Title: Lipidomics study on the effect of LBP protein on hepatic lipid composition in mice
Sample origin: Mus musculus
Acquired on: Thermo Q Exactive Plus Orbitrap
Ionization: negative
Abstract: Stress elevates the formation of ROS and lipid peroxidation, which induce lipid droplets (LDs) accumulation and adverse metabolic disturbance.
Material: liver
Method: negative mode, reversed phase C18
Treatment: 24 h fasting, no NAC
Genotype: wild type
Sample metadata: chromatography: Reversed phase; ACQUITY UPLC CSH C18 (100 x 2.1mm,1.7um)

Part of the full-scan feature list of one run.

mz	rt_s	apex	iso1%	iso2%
452.9229	699	6.3e4	-	-
692.5451	700	7.5e5	41	-
759.5599	700	6.2e5	43	11
738.5357	700	5.6e5	59	15
663.5695	700	2.8e5	-	-
714.6047	700	2.3e5	64	-
705.5249	700	2.1e5	58	-
578.5523	700	1.5e5	-	-
732.5469	700	1.4e5	-	-
654.5651	700	1.1e5	61	-
704.5768	700	1.0e5	-	-
658.4788	700	8.0e4	-	-
1345.7067	700	7.2e4	74	-
660.4767	700	6.8e4	-	-
769.4718	700	6.2e4	-	-
367.9064	700	5.5e4	-	-
758.5706	702	3.1e5	-	-
721.5437	702	1.5e5	54	-
920.6761	702	1.4e5	48	-
934.6552	702	1.2e5	81	-
384.9352	702	6.7e4	-	-
702.5449	703	2.8e5	51	-
828.5729	703	1.4e5	45	-
872.6838	705	1.1e6	52	-
796.5865	705	8.1e5	46	15
840.6574	705	5.0e5	58	15
708.6152	705	4.7e5	41	11
862.6534	705	3.0e5	47	45
698.5878	705	2.1e5	-	-
776.6026	705	1.4e5	44	-
725.6060	705	1.1e5	-	-
1235.7470	705	1.1e5	-	-
830.6307	705	9.4e4	-	-
864.5771	705	8.9e4	-	-
908.6455	705	7.7e4	-	-
693.5793	706	8.3e5	49	-
1213.7663	706	6.3e5	63	28
796.5478	706	1.2e5	49	-
890.5905	706	1.1e5	-	-
871.6600	706	6.0e4	-	-
814.6420	708	9.6e5	53	14
846.5642	708	7.6e5	54	-
744.5790	708	5.2e5	49	-
1079.7319	708	3.2e5	80	30
914.5516	708	2.5e5	63	-
882.6285	708	1.2e5	-	-
1496.9224	708	1.2e5	-	-
914.6544	708	9.4e4	-	-
808.5853	708	8.6e4	-	-
785.5764	708	6.1e4	-	-
846.6688	709	7.5e5	-	-
844.6430	709	3.4e5	-	-
640.5449	709	3.3e5	-	-
718.5623	709	1.7e5	-	-
819.6606	709	1.2e5	-	-
315.2539	709	6.9e4	-	-
740.5225	709	6.5e4	-	-
993.6505	710	4.5e5	56	-
291.0411	710	7.0e4	-	-
860.6385	712	9.4e5	62	-
704.5592	712	2.3e5	67	-
987.6320	712	2.2e5	46	-
941.6396	712	1.9e5	78	-
971.6583	712	1.5e5	-	-
1044.6105	712	1.5e5	-	-
239.0922	712	8.0e4	-	-
657.5126	713	1.0e6	36	11
214.4255	713	1.0e6	16	-
847.6470	713	8.2e5	46	50
214.6763	713	5.3e5	-	-
874.6664	713	3.6e5	46	-
1738.3390	713	3.5e5	97	-
1406.5517	713	3.0e5	-	-
690.6051	713	1.9e5	-	-
227.1285	714	1.2e5	-	-
271.1914	714	8.4e4	-	-
219.0871	714	8.4e4	-	-
201.0763	714	7.7e4	-	-
267.1964	714	7.4e4	-	-
282.2518	714	6.9e4	-	-
726.6255	716	8.5e5	49	-
732.5471	716	3.6e5	-	-
301.2219	716	2.8e5	-	-
1712.3250	716	1.1e5	166	-
730.5758	717	8.3e5	46	-
208.1657	717	7.9e5	-	-
207.9213	717	6.7e5	16	-
806.6063	717	3.8e5	59	-
832.5695	717	3.7e5	-	-
822.6389	717	3.5e5	72	24
208.1721	717	3.3e5	-	-
863.6852	717	3.0e5	54	-
679.5082	717	2.0e5	-	-
936.6705	717	1.3e5	80	-
681.5091	717	1.3e5	-	-
706.5992	717	1.1e5	-	-
795.5747	717	9.4e4	-	-
377.2727	717	8.5e4	-	-
738.4393	717	6.5e4	-	-
700.6090	719	5.4e5	40	25
816.5928	719	2.1e5	-	-
1687.3113	719	2.0e5	-	-
629.4922	719	1.7e5	-	-
311.2016	719	1.7e5	-	-
693.4396	719	1.6e5	-	-
771.3979	719	1.6e5	-	-
480.3094	719	1.5e5	-	-
694.4437	719	1.3e5	-	-
744.5532	719	1.2e5	52	-
961.6178	719	1.2e5	-	-
1686.3065	719	1.2e5	-	-
769.3970	719	8.2e4	-	-
223.0972	719	7.6e4	-	-
239.1286	719	7.4e4	-	-
715.5119	719	6.2e4	-	-
710.6274	720	2.1e5	44	-
870.6668	720	1.8e5	-	-
846.6034	720	1.3e5	-	-
750.5435	720	1.0e5	-	-
229.1441	720	1.0e5	-	-
328.2362	720	9.7e4	-	-
889.6190	720	9.6e4	-	-
309.2071	720	8.9e4	-	-
821.6321	721	6.4e5	-	-
1103.7336	721	4.7e5	77	-
986.7022	721	4.5e5	77	-
236.1051	721	3.8e5	-	-
910.6549	721	3.6e5	59	-
883.6913	721	2.9e5	43	-
999.7116	721	2.8e5	74	-
582.5110	721	2.5e5	33	-
715.5734	721	2.4e5	68	-
985.6980	721	1.7e5	-	-
915.6288	721	1.4e5	-	-
242.1760	721	1.1e5	-	-
999.2056	721	1.1e5	-	-
277.1443	721	9.5e4	-	-
879.5950	721	8.0e4	-	-
211.0971	721	7.6e4	-	-
1313.0698	721	7.0e4	-	-
611.5449	721	7.0e4	-	-
208.0645	723	8.1e5	-	-
655.5082	723	7.1e5	45	-
844.6526	723	4.2e5	56	-
1129.7482	723	2.3e5	78	-
235.9258	723	2.3e5	-	-
221.1543	723	2.1e5	-	-
719.4558	723	1.9e5	67	-
810.4624	723	1.8e5	-	-
903.6402	723	1.7e5	62	-
1340.0674	723	1.2e5	-	-
299.2590	723	1.1e5	-	-
242.9432	723	1.0e5	-	-
1314.0600	723	9.6e4	-	-
794.4124	723	9.1e4	-	-
220.1465	723	8.7e4	-	-
593.3713	723	8.4e4	-	-
387.1143	723	8.1e4	-	-
789.5283	723	6.2e4	-	-
304.2363	723	6.1e4	-	-
626.5739	724	8.5e5	45	9
1055.7336	724	2.8e5	71	23
596.5630	724	2.2e5	-	-
751.5806	724	1.4e5	-	-
361.1634	724	1.1e5	-	-
1159.7198	724	8.5e4	-	-
764.4556	724	8.2e4	55	-
740.5215	724	7.8e4	-	-
762.4229	724	6.3e4	-	-
967.6351	726	3.1e5	-	-
642.5511	726	8.3e4	-	-
335.0511	726	6.5e4	-	-
1048.7394	727	1.8e5	70	-
994.6547	727	1.6e5	28	-
1035.6236	727	8.6e4	-	-
837.6108	727	7.9e4	-	-
969.6420	727	6.4e4	-	-
214.9973	727	5.5e4	-	-
1209.7319	728	2.1e5	69	-
912.6714	728	1.7e5	57	-
1061.6390	728	1.2e5	-	-
241.1807	728	5.9e4	-	-
983.6177	728	5.8e4	-	-
696.6152	730	7.5e5	46	-
686.5865	730	2.0e5	-	-
495.4785	730	1.5e5	-	-
1207.7176	730	1.2e5	87	-
777.5314	730	1.2e5	-	-
378.9182	730	7.5e4	-	-
325.2170	730	7.0e4	-	-
806.4980	730	6.9e4	-	-
870.5490	730	6.0e4	-	-
435.8938	730	5.8e4	-	-
618.5832	731	1.0e6	49	-
1189.7650	731	9.5e5	58	-
703.5997	731	9.3e5	46	-
743.6079	731	7.6e5	35	-
735.5593	731	7.6e5	41	-
706.5995	731	2.8e5	-	-
1211.7489	731	2.7e5	61	-
670.5990	731	2.7e5	-	-
248.9611	731	2.7e5	-	-
316.9476	731	2.2e5	-	-
814.5569	731	2.1e5	-	-
384.9354	731	1.5e5	-	-
689.5893	731	1.2e5	-	-
692.5836	731	1.2e5	-	-
225.1128	731	9.5e4	-	-
446.9059	731	6.5e4	-	-
663.5750	731	5.7e4	-	-
708.6154	732	6.5e5	48	-
886.6558	732	3.4e5	48	-
840.5743	732	3.3e5	48	-
698.5863	732	1.5e5	59	-
452.9228	732	1.1e5	-	-
243.1963	732	1.0e5	-	-
782.4981	732	8.4e4	-	-
207.1022	732	7.1e4	-	-
1024.7384	734	4.2e5	71	29
674.4920	734	2.7e5	67	-
737.4914	734	1.8e5	-	-
724.6109	734	1.8e5	70	-
886.7512	734	1.7e5	-	-
1018.7414	734	1.6e5	-	-
833.6146	734	6.2e4	-	-
307.0358	734	5.9e4	-	-
798.6023	735	6.6e5	45	14
1031.7351	735	2.0e5	67	-
301.2186	735	1.8e5	-	-
720.4809	735	1.7e5	-	-
836.5385	735	9.3e4	-	-
223.1336	735	8.9e4	-	-
866.5875	735	7.4e4	-	-
280.2362	735	5.9e4	-	-
871.6610	737	6.2e5	63	-
808.6663	737	4.1e5	58	-
990.6488	737	3.9e5	64	-
780.5934	737	3.9e5	-	-
968.6490	737	3.0e5	61	-
213.6684	737	2.3e5	-	-
992.7275	737	1.8e5	-	-
1079.7331	737	1.4e5	-	-
213.6745	737	9.3e4	-	-
216.0063	737	8.6e4	-	-
1106.7524	737	6.6e4	-	-
927.6789	738	4.7e5	44	-
726.5238	738	3.2e5	43	-
1163.7511	738	2.7e5	75	27
724.5257	738	2.7e5	44	-
995.6663	738	1.3e5	68	-
720.6139	738	1.2e5	-	-
314.2417	738	7.1e4	-	-
520.9095	738	6.4e4	-	-
822.6008	739	5.2e5	63	-
716.6010	739	3.6e5	45	46
732.6160	739	3.4e5	60	-
734.6310	739	3.4e5	45	-
1215.7809	739	2.6e5	69	-
772.5122	739	2.3e5	34	-
1191.7746	739	2.3e5	-	-
938.7838	739	2.2e5	71	-
789.5214	739	2.1e5	-	-
728.6330	739	2.0e5	-	-
784.6135	739	1.8e5	63	-
785.5278	739	1.7e5	62	-
792.5925	739	1.2e5	-	-
283.1913	739	1.2e5	-	-
776.6413	739	1.1e5	-	-
257.9389	739	9.4e4	-	-
867.6695	739	8.6e4	-	-
201.0763	739	7.9e4	-	-
853.6694	739	7.7e4	-	-
799.6677	739	7.0e4	-	-
715.6034	739	7.0e4	-	-
778.6556	739	6.8e4	-	-
239.1286	739	5.9e4	-	-
255.1961	739	5.8e4	-	-
964.6328	741	4.1e5	45	-
782.6508	741	3.8e5	71	-
207.1643	741	2.0e5	-	-
301.2259	741	1.4e5	-	-
943.6413	741	1.3e5	-	-
942.6356	741	1.1e5	-	-
207.4155	741	1.1e5	-	-
207.1704	741	9.7e4	-	-
310.9308	741	7.6e4	-	-
228.1601	741	7.4e4	-	-
291.0411	741	6.5e4	-	-
642.5514	742	4.2e5	40	-
901.6629	742	3.9e5	35	-
741.6165	742	8.8e4	-	-
363.8758	742	5.8e4	-	-
239.0922	742	5.7e4	-	-
335.0512	742	5.4e4	-	-
703.6001	743	4.5e5	45	-
618.5830	743	4.0e5	45	-
801.5186	743	6.4e4	-	-
1004.7271	746	1.1e6	61	21
735.5589	746	3.1e5	-	-
939.6797	746	2.3e5	-	-
582.5109	746	7.1e4	-	-
671.5285	746	6.3e4	-	-
856.6220	747	3.9e5	51	13
782.6072	747	8.3e4	-	-
232.9312	747	7.5e4	-	-
877.7023	749	9.9e5	51	18
1055.7324	749	3.0e5	75	37
862.6650	749	2.0e5	41	-
686.5773	749	1.7e5	58	-
716.6226	749	1.3e5	-	-
945.6912	749	8.9e4	-	-
344.1353	749	6.6e4	-	-
215.0216	749	5.8e4	-	-
785.6525	750	7.6e5	49	11
981.6517	750	7.5e5	52	15
211.4189	750	5.2e5	15	-
1646.3524	750	4.7e5	101	53
835.6476	750	4.3e5	58	48
211.6697	750	2.7e5	-	-
211.4254	750	2.3e5	-	-
1714.3407	750	1.6e5	114	-
929.6396	750	1.5e5	82	-
975.6355	750	1.4e5	55	-
211.6761	750	1.2e5	-	-
991.6046	750	1.1e5	49	68
1032.6147	750	9.3e4	65	-
959.6547	750	8.6e4	66	-
1043.6219	750	5.5e4	-	-
1782.3286	750	5.5e4	-	-
830.6052	752	7.5e5	57	-
806.6100	752	3.8e5	58	-
1081.7474	752	2.4e5	72	27
697.5432	752	2.2e5	49	-
903.6346	752	1.7e5	55	56
709.6205	752	1.4e5	-	-
997.6264	752	6.5e4	84	-
833.6159	752	5.5e4	-	-
1000.7400	753	1.4e5	-	-
971.6234	753	8.6e4	64	50
698.5868	753	6.6e4	-	-
1049.6388	754	2.4e5	56	21
1221.8193	754	1.6e5	83	35
723.5596	754	1.4e5	37	-
1117.6270	754	1.2e5	62	-
744.6375	754	8.7e4	-	-
698.6302	754	8.2e4	-	-
757.5823	754	6.1e4	-	-
1027.7574	754	5.6e4	-	-
667.6083	756	6.8e5	25	-
820.6445	756	2.6e5	55	-
656.5788	756	2.5e5	-	-
734.5915	756	2.3e5	48	-
780.5852	756	1.4e5	56	-
922.6947	756	1.0e5	73	-
630.5611	757	5.8e5	45	41
708.5742	757	4.9e5	42	-
657.5803	757	4.8e5	46	-
307.0359	757	5.5e4	-	-
754.5664	759	2.8e5	53	-
856.6887	759	2.3e5	-	-
637.5897	759	1.2e5	-	-
778.6187	760	8.8e5	50	13
783.5932	760	4.0e5	48	14
773.5640	760	1.9e5	47	41
749.6407	760	1.5e5	49	-
897.5710	760	8.6e4	-	-
898.5821	760	8.4e4	45	-
800.5854	760	7.3e4	-	-
893.6647	760	5.8e4	-	-
737.5888	760	5.6e4	-	-
824.6091	761	5.9e5	61	19
727.6214	761	5.9e5	46	-
896.6768	761	2.1e5	72	-
1180.7947	761	2.0e5	55	29
664.6256	761	1.5e5	43	-
890.6944	761	7.0e4	-	-
682.5917	763	5.9e5	52	-
830.6728	763	3.8e5	-	-
709.6128	763	3.6e5	-	-
760.6085	763	3.3e5	46	12
808.6259	763	2.9e5	46	-
761.5753	763	1.0e5	-	-
731.6314	763	7.3e4	-	-
717.6149	764	4.9e5	52	-
674.5864	764	4.4e5	50	38
752.6028	764	4.0e5	49	-
632.5988	764	4.0e5	47	-
798.5933	764	3.1e5	48	-
722.6306	764	1.8e5	64	-
760.5114	764	1.7e5	45	-
704.6017	764	1.7e5	-	-
712.5249	764	1.6e5	55	105
962.6863	764	1.5e5	61	-
757.6260	764	1.4e5	-	-
790.5878	764	1.4e5	55	-
926.7831	764	1.3e5	53	-
777.5221	764	9.6e4	-	-
299.9189	764	9.3e4	-	-
755.5135	764	9.2e4	49	-
716.6323	764	8.8e4	-	-
